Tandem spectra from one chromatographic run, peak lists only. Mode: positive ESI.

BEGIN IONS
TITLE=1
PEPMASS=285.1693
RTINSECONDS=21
179.034 999
177.038 669
71.036 294
88.062 250
142.080 121
243.103 108
105.087 93
267.113 87
229.097 79
228.081 68
END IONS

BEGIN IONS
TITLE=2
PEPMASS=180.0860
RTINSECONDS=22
80.948 999
138.906 496
162.073 229
96.923 181
145.049 89
85.028 82
120.963 72
61.029 55
127.039 42
163.136 36
END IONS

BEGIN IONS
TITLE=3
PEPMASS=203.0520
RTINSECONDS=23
120.966 999
203.053 335
104.991 32
END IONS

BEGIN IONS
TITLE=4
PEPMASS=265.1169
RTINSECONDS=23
114.893 999
166.951 656
207.015 482
112.896 460
149.023 431
100.918 368
167.081 299
152.021 201
182.966 148
116.891 144
END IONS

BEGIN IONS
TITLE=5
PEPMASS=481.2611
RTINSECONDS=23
136.940 999
316.921 801
218.943 767
300.947 726
234.917 215
382.949 182
398.924 131
284.972 93
202.969 70
120.965 17
END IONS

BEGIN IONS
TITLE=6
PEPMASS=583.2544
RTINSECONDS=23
583.255 999
297.123 109
299.140 50
292.875 49
136.939 38
112.895 37
482.921 35
320.915 34
138.937 33
318.918 30
END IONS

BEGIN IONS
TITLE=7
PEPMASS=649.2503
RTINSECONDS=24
649.247 999
292.875 752
136.939 444
294.869 443
316.924 442
234.917 439
112.895 404
300.946 301
218.940 289
299.137 278
END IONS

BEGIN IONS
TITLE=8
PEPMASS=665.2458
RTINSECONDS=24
665.244 999
292.877 716
136.939 462
605.229 415
316.918 386
112.895 384
234.919 361
318.917 313
604.884 310
302.947 303
END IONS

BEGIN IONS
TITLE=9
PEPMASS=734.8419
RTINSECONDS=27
734.839 999
292.876 368
554.857 331
472.854 190
456.879 186
538.882 135
636.870 128
570.831 115
316.921 114
276.903 108
END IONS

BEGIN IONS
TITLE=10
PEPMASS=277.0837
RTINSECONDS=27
277.083 999
112.896 619
136.938 37
157.048 23
96.923 21
260.147 13
195.041 11
81.072 9
203.091 8
235.168 8
END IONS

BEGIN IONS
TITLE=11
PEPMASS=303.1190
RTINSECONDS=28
303.116 999
138.938 533
220.942 236
136.939 122
258.934 74
94.930 38
218.945 36
160.900 29
204.968 23
122.964 22
END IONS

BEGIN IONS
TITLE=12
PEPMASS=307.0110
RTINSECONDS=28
166.955 999
208.977 908
225.052 895
112.895 781
207.016 668
114.895 629
136.938 620
202.978 504
225.078 497
289.114 451
END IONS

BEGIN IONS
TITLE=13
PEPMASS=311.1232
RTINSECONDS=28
114.894 999
209.117 687
112.898 488
212.866 483
237.111 253
251.132 227
136.943 215
293.208 188
212.968 177
94.929 163
END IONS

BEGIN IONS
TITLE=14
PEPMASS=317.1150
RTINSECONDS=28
136.940 999
317.116 801
218.944 511
234.917 224
299.138 41
256.983 24
196.959 13
166.952 11
176.876 11
219.948 10
END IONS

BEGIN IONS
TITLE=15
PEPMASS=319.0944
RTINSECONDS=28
138.938 999
136.940 601
220.943 592
236.914 305
218.944 254
274.911 208
94.929 137
176.934 65
160.902 62
234.915 51
END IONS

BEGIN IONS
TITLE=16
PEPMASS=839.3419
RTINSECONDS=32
453.167 999
425.136 518
839.341 128
451.729 10
END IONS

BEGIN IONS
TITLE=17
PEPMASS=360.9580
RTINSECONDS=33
360.961 999
278.955 512
301.144 192
278.902 108
316.961 104
136.977 100
136.939 89
279.163 77
163.075 75
279.083 70
END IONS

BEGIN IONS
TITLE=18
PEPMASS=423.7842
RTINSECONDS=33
326.125 999
221.150 822
407.278 628
379.946 539
319.911 495
407.270 419
285.010 350
182.080 187
389.278 136
309.150 122
END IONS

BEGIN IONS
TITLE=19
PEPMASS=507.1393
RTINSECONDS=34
425.137 999
507.139 102
409.164 46
489.357 13
END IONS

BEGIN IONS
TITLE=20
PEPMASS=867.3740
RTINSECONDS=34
453.167 999
454.882 168
867.370 141
454.395 35
451.730 32
454.057 30
454.251 15
454.726 14
END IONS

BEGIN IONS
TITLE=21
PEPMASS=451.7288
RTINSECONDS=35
416.326 999
433.325 480
381.278 420
417.294 283
406.346 248
363.265 234
297.125 212
354.088 174
353.089 173
354.101 116
END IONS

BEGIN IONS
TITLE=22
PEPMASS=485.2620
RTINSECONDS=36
485.263 999
71.062 398
468.377 71
425.134 71
450.345 43
403.356 30
467.342 18
425.160 17
483.715 15
468.322 15
END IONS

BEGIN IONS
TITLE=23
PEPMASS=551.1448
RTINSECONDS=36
453.169 999
551.142 106
END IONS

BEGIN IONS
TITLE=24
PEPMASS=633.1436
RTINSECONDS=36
453.167 999
633.143 156
299.140 53
535.149 22
551.129 19
491.147 15
437.192 14
573.131 13
327.131 13
451.718 12
END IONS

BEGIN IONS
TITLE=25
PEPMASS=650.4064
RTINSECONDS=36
650.403 999
219.174 432
415.211 135
454.171 118
119.087 30
453.169 24
203.140 18
437.198 15
632.170 14
235.188 11
END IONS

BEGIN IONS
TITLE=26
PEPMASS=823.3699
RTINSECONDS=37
437.195 999
823.371 366
409.163 227
453.171 59
END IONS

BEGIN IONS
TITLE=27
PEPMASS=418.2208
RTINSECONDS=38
418.221 999
119.085 440
120.089 387
121.094 97
135.082 49
136.084 40
401.214 34
122.094 27
401.172 24
137.088 23
END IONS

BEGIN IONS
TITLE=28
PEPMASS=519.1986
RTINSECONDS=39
437.195 999
519.196 192
459.175 41
453.172 16
END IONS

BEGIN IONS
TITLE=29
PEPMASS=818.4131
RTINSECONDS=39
415.213 999
432.239 578
818.416 436
387.183 274
404.209 145
119.086 85
281.140 47
135.080 22
267.122 15
397.206 15
END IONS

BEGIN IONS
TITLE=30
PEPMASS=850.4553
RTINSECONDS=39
850.457 999
417.220 789
418.223 616
416.215 579
434.245 511
437.193 504
433.243 366
435.249 353
415.212 253
419.222 247
END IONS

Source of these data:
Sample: run type: pooled QC; method: reversed-phase LC-MS QTOF positive mode
Data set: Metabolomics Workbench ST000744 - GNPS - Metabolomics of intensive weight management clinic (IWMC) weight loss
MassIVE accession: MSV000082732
